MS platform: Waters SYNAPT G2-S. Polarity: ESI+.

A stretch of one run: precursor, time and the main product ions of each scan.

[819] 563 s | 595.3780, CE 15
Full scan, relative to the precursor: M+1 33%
509.263: 1
562.365: 1
562.867: 1
572.311: 1
578.772: 1
581.179: 1
590.963: 1
595.377: 100

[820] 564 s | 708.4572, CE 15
89.060: 1
133.085: 1
505.298: 1
626.993: 1
655.745: 1
672.412: 1
688.048: 1
691.434: 1
695.428: 1
708.458: 100

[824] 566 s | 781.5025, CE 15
86.096: 3
89.060: 2
125.000: 3
184.073: 43
185.077: 4
781.505: 100

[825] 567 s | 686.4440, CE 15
89.060: 2
133.086: 1
177.111: 1
213.110: 1
257.137: 1
487.273: 1
660.396: 1
661.088: 1
665.913: 1
669.162: 1
674.426: 1
675.414: 1
684.764: 1
686.446: 100

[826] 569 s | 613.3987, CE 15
89.060: 2
133.087: 1
441.940: 1
457.278: 1
491.803: 1
494.297: 1
500.036: 1
520.109: 1
535.578: 1
591.375: 1
592.367: 1
607.872: 1
611.804: 1
613.398: 100

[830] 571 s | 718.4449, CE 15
89.061: 6
133.087: 7
184.074: 5
447.263: 3
577.347: 3
607.363: 5
635.894: 4
680.421: 3
688.425: 4
695.181: 3
695.597: 5
705.104: 3
710.008: 5
718.441: 100

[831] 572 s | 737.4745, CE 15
89.059: 4
133.087: 1
177.113: 1
402.490: 1
433.260: 1
666.415: 1
696.423: 1
698.637: 2
718.606: 1
719.959: 1
727.436: 2
731.302: 2
731.455: 1
737.479: 100

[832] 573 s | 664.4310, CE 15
89.060: 2
147.101: 1
283.263: 2
309.277: 2
563.339: 2
582.346: 1
590.102: 1
605.375: 1
639.380: 1
650.399: 1
651.729: 1
662.800: 1
662.904: 2
664.433: 100

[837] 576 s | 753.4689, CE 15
89.059: 11
184.073: 15
213.113: 4
680.413: 5
695.436: 5
738.857: 6
739.255: 5
739.447: 6
740.440: 4
741.852: 5
742.060: 7
745.591: 7
753.458: 100
753.473: 91

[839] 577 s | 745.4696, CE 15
89.059: 16
133.084: 16
184.073: 42
621.372: 8
621.484: 10
693.131: 9
707.269: 8
712.441: 9
717.279: 8
730.955: 8
733.862: 9
736.595: 10
739.452: 11
745.469: 100

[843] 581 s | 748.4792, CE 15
89.060: 26
133.086: 19
257.136: 10
301.161: 8
431.255: 8
622.378: 8
690.428: 8
709.437: 13
712.242: 10
737.461: 8
738.859: 10
738.948: 16
739.455: 12
748.469: 100

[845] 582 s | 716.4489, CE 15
89.059: 17
637.053: 11
637.382: 11
692.771: 12
703.439: 17
703.638: 17
704.760: 17
705.707: 11
707.265: 14
707.845: 11
716.442: 100
716.453: 58

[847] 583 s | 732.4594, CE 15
89.060: 34
133.087: 12
403.238: 11
438.771: 11
665.413: 10
672.405: 12
695.433: 16
717.857: 12
718.453: 12
721.031: 12
721.853: 21
730.942: 10
730.958: 22
732.463: 100

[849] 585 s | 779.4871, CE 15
86.097: 10
89.060: 4
124.999: 6
184.073: 100
777.826: 4
779.484: 47

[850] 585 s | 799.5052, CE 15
89.059: 22
771.278: 12
771.471: 14
773.310: 12
773.873: 11
782.198: 12
788.889: 15
797.487: 27
797.519: 15
797.816: 28
797.885: 12
797.978: 18
798.001: 23
799.502: 100

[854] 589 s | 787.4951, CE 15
89.059: 17
133.086: 14
184.073: 100
199.093: 17
753.465: 22
773.470: 16
773.881: 15
774.074: 16
774.089: 38
774.267: 15
774.289: 15
776.869: 18
777.258: 16
787.495: 85

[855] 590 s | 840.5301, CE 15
89.060: 6
133.086: 6
756.463: 5
784.472: 4
803.697: 5
809.312: 4
826.719: 5
827.509: 4
829.521: 8
838.483: 4
838.521: 4
838.702: 4
838.940: 4
840.530: 100

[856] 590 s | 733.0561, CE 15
89.060: 10
133.085: 6
184.070: 5
494.307: 8
527.333: 5
709.438: 7
710.701: 7
721.455: 6
721.929: 5
721.945: 6
722.099: 5
725.441: 5
731.456: 8
733.055: 100

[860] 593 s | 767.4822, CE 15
89.061: 13
184.072: 11
193.129: 7
558.676: 6
567.333: 6
621.372: 6
699.179: 6
735.217: 6
741.461: 7
753.158: 9
753.261: 8
754.067: 8
756.273: 7
767.471: 100

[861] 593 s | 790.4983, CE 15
89.062: 7
177.111: 8
184.073: 12
533.825: 10
650.731: 9
695.425: 10
714.446: 8
762.973: 9
763.642: 12
783.473: 8
788.492: 15
788.882: 13
788.980: 8
790.495: 100

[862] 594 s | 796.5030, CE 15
89.061: 10
301.159: 11
476.293: 10
608.349: 10
616.374: 11
743.635: 11
768.662: 11
782.498: 13
783.086: 12
783.290: 12
785.694: 12
794.693: 11
794.973: 10
796.492: 100

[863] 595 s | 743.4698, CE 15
89.060: 24
184.072: 35
431.267: 16
533.323: 19
600.755: 14
703.005: 14
707.427: 14
709.445: 18
727.475: 14
734.429: 16
738.619: 14
740.446: 19
743.466: 100
743.479: 28

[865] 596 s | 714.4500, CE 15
89.059: 13
133.085: 21
199.095: 14
673.081: 15
689.023: 12
689.417: 20
701.232: 21
701.622: 14
703.844: 13
705.123: 17
710.620: 13
712.608: 19
712.701: 12
714.440: 100

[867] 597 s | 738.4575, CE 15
89.060: 11
686.701: 6
706.243: 6
716.298: 8
717.771: 4
723.955: 4
724.437: 9
727.038: 8
727.105: 7
728.939: 6
735.342: 6
736.627: 11
736.799: 7
738.459: 100

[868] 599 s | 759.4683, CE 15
89.060: 11
133.084: 5
177.110: 6
184.072: 50
525.833: 5
718.302: 5
734.130: 6
736.943: 5
745.955: 5
747.061: 7
747.259: 8
747.467: 16
747.863: 7
759.468: 100

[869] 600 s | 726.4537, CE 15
680.233: 50
688.828: 58
700.758: 39
709.431: 38
709.656: 39
717.430: 38
724.283: 44
724.435: 45
724.452: 60
724.769: 90
724.844: 39
724.886: 45
724.948: 100
726.461: 91

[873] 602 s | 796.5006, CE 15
477.479: 5
739.452: 5
765.082: 11
779.188: 5
779.486: 8
783.075: 5
785.285: 6
785.312: 9
785.496: 5
785.658: 7
785.875: 8
788.156: 6
794.066: 8
796.503: 100

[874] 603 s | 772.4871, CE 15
89.060: 20
133.084: 22
512.313: 15
724.450: 17
746.307: 15
747.465: 17
759.274: 31
759.463: 22
759.735: 22
762.073: 20
763.144: 16
763.315: 18
770.984: 28
772.481: 100

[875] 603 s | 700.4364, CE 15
89.060: 5
177.112: 4
184.074: 9
520.109: 5
670.416: 5
678.838: 6
680.066: 4
680.427: 4
688.832: 12
689.229: 5
690.091: 9
694.411: 6
695.503: 5
700.436: 100

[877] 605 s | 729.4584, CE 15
89.060: 9
133.085: 6
574.340: 6
621.391: 8
637.389: 6
689.929: 6
707.614: 6
710.012: 7
710.169: 6
715.936: 6
718.046: 9
719.451: 6
719.606: 7
729.454: 100
